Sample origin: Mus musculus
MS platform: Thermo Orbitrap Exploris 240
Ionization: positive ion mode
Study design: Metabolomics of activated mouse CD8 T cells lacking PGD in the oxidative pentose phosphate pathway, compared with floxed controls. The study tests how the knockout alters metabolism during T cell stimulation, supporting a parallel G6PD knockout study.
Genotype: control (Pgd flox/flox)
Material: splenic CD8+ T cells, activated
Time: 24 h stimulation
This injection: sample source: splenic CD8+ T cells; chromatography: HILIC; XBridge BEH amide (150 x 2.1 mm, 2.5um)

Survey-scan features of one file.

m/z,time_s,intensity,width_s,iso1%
426.261,412,4.5e4,4,-
394.049,412,4.4e4,17,-
874.573,412,4.2e4,60,-
504.309,412,4.1e4,4,-
421.549,412,4.0e4,14,-
495.063,412,4.0e4,50,-
570.283,412,3.6e4,4,-
553.558,412,3.5e4,27,-
552.559,412,3.5e4,41,-
148.043,413,5.2e5,7,4
721.055,413,5.2e5,62,5
171.043,413,3.3e5,11,-
154.017,413,1.6e5,12,-
499.056,413,1.5e5,65,14
715.047,413,1.2e5,10,-
497.060,413,1.1e5,63,-
126.037,413,1.0e5,10,-
313.545,413,1.0e5,65,-
607.059,413,8.1e4,21,48
545.207,413,7.8e4,9,-
878.068,413,6.9e4,56,-
713.566,413,6.5e4,60,-
126.022,413,5.8e4,14,-
555.293,413,5.4e4,4,-
196.067,413,4.6e4,8,-
503.051,413,4.5e4,64,-
346.131,413,4.4e4,8,-
472.555,413,4.2e4,38,-
314.544,413,4.1e4,72,-
442.059,413,4.0e4,32,-
872.576,413,3.6e4,57,-
603.065,413,3.6e4,22,-
364.142,413,3.5e4,10,-
305.157,414,5.6e5,12,11
133.086,414,4.6e5,18,-
432.280,414,3.2e5,9,21
327.201,414,2.7e5,9,12
177.112,414,1.5e5,10,-
311.548,414,1.5e5,68,-
212.149,414,1.4e5,12,-
310.550,414,8.3e4,73,-
182.190,414,6.1e4,17,-
227.658,414,5.2e4,16,-
393.209,414,4.0e4,8,-
237.196,415,3.1e5,12,13
476.307,415,1.6e5,8,20
312.547,415,1.4e5,69,-
349.183,415,1.3e5,10,14
520.333,415,1.0e5,6,21
218.108,415,7.8e4,16,-
564.359,415,6.1e4,8,-
449.192,415,4.4e4,7,-
608.385,415,3.7e4,8,-
272.222,415,3.5e4,11,-
181.999,416,5.9e4,15,-
168.123,416,5.6e4,21,-
183.996,416,5.3e4,17,-
195.117,416,4.6e4,10,-
718.022,418,9.3e4,153,-
716.026,418,7.3e4,154,-
150.112,419,9.7e4,9,-
124.087,419,8.3e4,13,-
720.020,419,7.2e4,157,-
722.017,419,4.6e4,19,-
353.116,423,2.5e5,18,14
202.180,425,9.7e4,30,-
263.096,427,4.4e5,8,9
136.062,427,1.3e5,6,-
550.161,427,8.7e4,8,26
197.980,427,5.5e4,6,-
175.998,427,5.2e4,5,-
173.078,428,2.2e5,57,3
239.002,428,4.8e4,8,-
253.175,430,6.3e4,37,-
202.078,434,4.9e5,19,-
176.164,434,6.9e4,11,-
146.117,434,5.3e4,9,-
195.093,435,4.6e4,7,-
172.119,437,4.1e5,16,4
392.246,437,2.1e5,191,-
152.022,437,1.6e5,16,-
249.107,437,1.4e5,12,4
156.138,437,3.5e4,9,-
274.106,439,1.7e5,27,7
200.996,441,5.3e4,26,-
260.185,442,7.8e4,13,9
166.072,442,5.4e4,10,-
137.045,442,5.2e4,8,-
210.133,444,4.2e4,14,-
144.927,449,7.0e4,16,-
146.027,449,4.5e4,22,-
122.096,452,3.0e5,8,-
144.982,453,6.2e5,22,-
240.180,453,4.4e5,31,-
158.154,453,2.7e5,23,-
181.033,453,2.4e5,9,-
186.185,455,2.1e5,10,6
203.015,456,5.8e5,7,-
144.982,456,5.8e5,6,-
132.102,456,2.9e5,27,-
157.133,456,2.8e5,20,-
139.123,456,2.8e5,29,-
146.980,456,2.6e5,22,-
290.123,456,1.0e5,18,10
348.176,456,8.6e4,18,-
260.973,456,3.6e4,15,-
312.105,458,3.9e4,15,14
181.033,459,3.8e5,9,2
383.041,459,1.4e5,9,6
361.059,459,1.0e5,9,-
218.989,459,8.5e4,12,-
224.997,459,5.1e4,13,-
159.051,459,4.6e4,9,-
202.078,461,4.9e5,22,-
233.915,463,5.9e4,53,-
235.913,465,5.2e4,53,-
186.008,465,4.7e4,48,-
187.144,466,2.2e5,19,5
158.154,468,5.3e5,14,-
137.068,468,2.6e5,9,-
128.953,469,3.1e5,10,-
161.038,472,5.8e5,26,3
137.068,473,2.9e5,16,2
286.151,473,2.6e5,14,14
250.079,473,7.3e4,14,13
228.097,473,5.5e4,13,-
294.227,473,4.4e4,35,-
128.953,476,3.4e5,7,-
168.946,476,4.0e4,29,-
158.154,478,6.6e5,15,7
144.927,478,9.5e4,29,-
246.170,482,5.2e5,21,8
146.980,484,3.2e5,51,-
122.096,484,3.1e5,16,-
265.071,484,5.5e4,11,-
195.118,486,3.6e4,26,-
186.221,487,1.3e5,22,10
258.054,487,5.2e4,15,-
122.081,488,9.1e4,57,-
146.117,488,4.8e4,15,-
310.168,488,4.5e4,66,-
339.133,489,2.1e5,11,8
178.159,489,1.7e5,12,10
121.966,489,1.2e5,16,-
419.062,489,1.2e5,16,17
379.070,489,1.1e5,18,18
174.160,489,8.5e4,45,-
294.173,489,6.4e4,35,-
180.138,489,5.8e4,12,-
156.149,489,4.4e4,20,-
335.122,489,4.4e4,8,-
195.117,489,3.5e4,32,-
151.096,490,5.0e5,78,-
132.102,490,4.6e5,53,4
122.096,490,3.4e5,43,-
397.080,490,2.7e5,16,15
305.163,490,2.5e5,10,9
357.088,490,2.5e5,19,16
210.196,490,1.3e5,12,10
348.177,490,9.4e4,15,-
324.183,490,7.2e4,82,-
190.143,490,7.0e4,45,-
304.166,490,5.1e4,10,-
193.143,490,3.4e4,15,-
256.175,491,6.6e5,15,10
202.078,491,6.1e5,36,-
344.228,491,5.6e5,20,-
393.159,491,3.8e5,10,19
152.128,491,2.3e5,35,5
309.127,491,1.9e5,9,15
160.042,491,1.3e5,10,-
391.072,491,1.1e5,11,-
381.111,491,1.1e5,9,18
212.149,491,7.4e4,11,-
370.040,491,7.2e4,14,14
422.195,491,6.8e4,16,21
395.195,491,6.7e4,15,14
709.197,491,6.1e4,10,35
413.054,491,5.1e4,14,22
506.278,491,4.7e4,16,26
123.964,491,4.5e4,16,-
168.123,491,4.0e4,14,-
207.159,491,4.0e4,16,-
705.226,491,3.7e4,8,37
324.158,491,3.6e4,15,-
358.207,491,3.6e4,9,-
351.159,491,3.5e4,15,-
411.170,492,4.7e5,8,18
135.102,492,3.4e5,14,4
245.095,492,2.4e5,8,10
196.154,492,1.3e5,20,-
727.208,492,6.1e4,8,46
449.337,492,5.4e4,12,28
431.057,492,5.4e4,9,-
314.181,492,4.3e4,8,-
203.102,492,4.3e4,5,-
319.223,492,4.2e4,5,-
184.181,493,3.8e5,99,8
303.149,493,3.2e5,7,10
159.149,493,2.7e5,29,5
